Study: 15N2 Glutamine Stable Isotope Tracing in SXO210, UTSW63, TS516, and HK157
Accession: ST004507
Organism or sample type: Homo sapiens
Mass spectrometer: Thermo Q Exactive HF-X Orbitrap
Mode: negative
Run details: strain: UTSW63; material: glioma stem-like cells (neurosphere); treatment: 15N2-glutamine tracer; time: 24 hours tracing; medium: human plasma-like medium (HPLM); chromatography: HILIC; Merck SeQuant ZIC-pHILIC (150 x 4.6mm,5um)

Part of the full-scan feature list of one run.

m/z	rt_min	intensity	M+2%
384.971	1.09	6.5e6	-
101.061	1.09	3.1e6	-
265.148	1.11	1.6e7	4
212.021	1.11	1.4e7	-
428.873	1.11	8.2e6	77
426.876	1.11	4.1e6	-
432.867	1.11	2.5e6	22
488.894	1.11	2.2e6	-
298.943	1.11	2.0e6	-
280.931	1.11	2.0e6	-
282.928	1.11	1.7e6	-
490.891	1.11	1.6e6	-
374.244	1.11	1.2e6	-
119.035	1.11	1.2e6	-
486.897	1.11	1.2e6	-
490.874	1.11	1.1e6	-
227.033	1.11	9.4e5	-
492.871	1.11	9.2e5	-
279.233	1.11	8.5e5	-
194.010	1.11	7.7e5	-
492.888	1.11	7.5e5	-
255.233	1.12	6.8e7	1
283.264	1.12	4.3e7	1
311.168	1.12	2.4e7	4
325.184	1.12	1.8e7	4
124.999	1.12	1.2e7	-
297.153	1.12	1.1e7	4
339.200	1.12	8.1e6	4
281.248	1.12	4.1e6	11
73.029	1.12	2.4e6	-
887.566	1.12	2.1e6	28
885.550	1.12	1.2e6	-
253.217	1.12	1.1e6	16
241.217	1.12	1.0e6	-
225.072	1.12	9.0e5	-
213.018	1.12	8.6e5	-
818.592	1.12	7.9e5	10
223.037	1.14	3.8e6	-
109.004	1.14	3.8e6	-
227.201	1.14	3.2e6	-
788.545	1.14	1.4e6	26
220.083	1.16	7.8e5	-
318.904	1.18	8.1e6	50
316.907	1.18	6.3e6	2
322.898	1.18	8.2e5	-
255.309	1.18	7.4e5	-
199.170	1.22	2.7e6	-
257.175	1.22	1.3e6	-
211.056	1.22	1.1e6	-
300.218	1.22	9.8e5	-
105.960	1.24	7.1e6	-
101.061	1.24	3.3e6	-
94.980	1.28	6.7e6	-
168.989	1.28	5.6e6	-
73.029	1.30	3.1e6	-
164.010	1.31	3.3e6	-
185.010	1.33	4.1e6	-
136.015	1.33	3.8e6	-
124.999	1.37	1.3e7	-
208.000	1.37	2.6e6	-
180.031	1.37	1.3e6	-
76.970	1.37	9.1e5	-
157.123	1.39	1.7e6	-
193.099	1.41	1.3e6	-
168.989	1.45	6.2e6	-
73.029	1.45	3.1e6	-
172.958	1.45	9.1e5	-
138.019	1.45	8.6e5	-
212.021	1.47	1.7e7	-
223.037	1.47	4.4e6	-
101.061	1.47	2.9e6	-
449.202	1.47	2.8e6	4
185.994	1.47	1.6e6	-
94.980	1.49	8.6e6	-
136.015	1.49	4.0e6	-
135.945	1.49	3.5e6	-
73.029	1.49	2.7e6	-
138.019	1.51	2.3e6	-
164.010	1.54	3.6e6	-
136.999	1.56	3.2e6	-
121.031	1.56	7.3e5	-
94.980	1.58	1.0e7	-
143.107	1.58	8.6e6	-
124.999	1.60	1.5e7	-
109.004	1.60	4.4e6	-
179.021	1.60	8.5e5	-
223.037	1.62	4.3e6	-
135.945	1.62	4.1e6	-
73.029	1.62	3.0e6	-
208.000	1.62	2.8e6	-
124.999	1.64	1.5e7	-
208.026	1.68	1.7e6	-
94.980	1.74	1.1e7	-
135.945	1.74	4.5e6	-
192.049	1.74	2.9e6	4
208.000	1.74	2.7e6	-
300.938	1.74	1.2e6	-
333.091	1.74	1.1e6	-
98.930	1.74	9.1e5	-
298.941	1.75	1.2e6	-
200.129	1.75	7.5e5	-
98.949	1.77	2.4e8	42
100.927	1.77	1.4e6	-
100.942	1.77	8.1e5	-
98.949	1.79	3.1e8	32
100.964	1.79	1.9e6	-
220.887	1.81	2.0e6	-
100.965	1.81	2.0e6	-
222.884	1.81	1.0e6	-
236.861	1.81	9.4e5	-
98.949	1.83	3.0e8	1
212.021	1.83	1.7e7	-
100.927	1.83	1.5e6	-
260.032	1.83	1.4e6	-
112.985	1.83	9.6e5	-
171.102	1.83	8.7e5	-
155.002	1.85	2.9e6	5
213.963	1.85	8.1e5	-
172.958	1.87	1.7e6	-
94.981	1.89	1.1e7	-
185.027	1.89	3.4e6	5
101.061	1.89	2.7e6	-
242.176	1.91	3.8e6	-
207.012	1.91	3.3e6	4
136.015	1.95	4.1e6	-
155.001	1.95	3.6e6	-
73.029	1.95	3.0e6	-
208.000	1.95	2.8e6	-
172.958	1.95	2.1e6	-
248.080	1.95	1.9e6	-
137.940	1.95	1.7e6	-
366.049	1.95	9.1e5	-
72.993	1.95	7.2e5	-
109.004	1.97	4.6e6	-
129.055	1.97	2.8e6	-
101.061	1.97	2.7e6	-
76.970	1.97	1.7e6	-
124.999	1.98	4.0e7	-
94.980	1.98	1.2e7	-
115.076	1.98	3.0e6	-
73.029	1.98	3.0e6	-
124.999	2.00	3.8e7	1
181.015	2.00	9.0e5	-
168.989	2.04	5.0e6	-
94.981	2.06	1.0e7	-
228.160	2.06	8.3e5	-
109.004	2.08	3.9e6	-
208.000	2.08	2.6e6	-
204.124	2.08	1.1e6	-
73.029	2.14	3.1e6	-
87.045	2.14	1.2e6	-
168.989	2.22	6.9e6	-
223.037	2.24	3.3e6	-
208.000	2.24	2.1e6	-
185.994	2.24	1.2e6	-
124.999	2.31	1.0e7	-
164.010	2.31	3.0e6	-
73.029	2.31	2.9e6	-
109.004	2.33	3.7e6	-
156.991	2.33	8.4e5	-
181.015	2.35	1.0e6	-
212.021	2.37	1.5e7	-
73.029	2.37	3.2e6	-
87.045	2.39	1.0e6	-
135.945	2.41	2.5e6	-
208.000	2.43	2.4e6	-
166.054	2.43	8.1e5	-
94.981	2.47	8.3e6	-
124.999	2.49	1.3e7	-
164.010	2.49	3.3e6	-
172.958	2.49	1.8e6	-
94.980	2.51	8.9e6	-
223.037	2.51	4.1e6	-
109.004	2.51	3.9e6	-
208.026	2.51	1.5e6	-
185.994	2.51	1.4e6	-
166.054	2.51	9.0e5	-
73.029	2.53	2.9e6	-
98.949	2.53	7.1e5	-
109.004	2.57	3.3e6	-
94.980	2.59	8.0e6	-
87.045	2.59	1.1e6	-
94.980	2.63	8.3e6	-
168.989	2.63	5.5e6	-
73.029	2.63	2.9e6	-
172.958	2.64	1.6e6	-
124.999	2.66	1.0e7	-
168.989	2.68	5.6e6	-
185.010	2.70	3.5e6	-
73.029	2.72	2.8e6	-
166.054	2.72	8.1e5	-
124.999	2.82	1.2e7	-
94.980	2.82	9.5e6	-
164.010	2.82	3.3e6	-
208.000	2.82	2.4e6	-
172.958	2.82	1.9e6	-
208.026	2.82	1.5e6	-
73.029	2.84	2.9e6	-
185.994	2.84	1.4e6	-
73.029	2.86	2.7e6	-
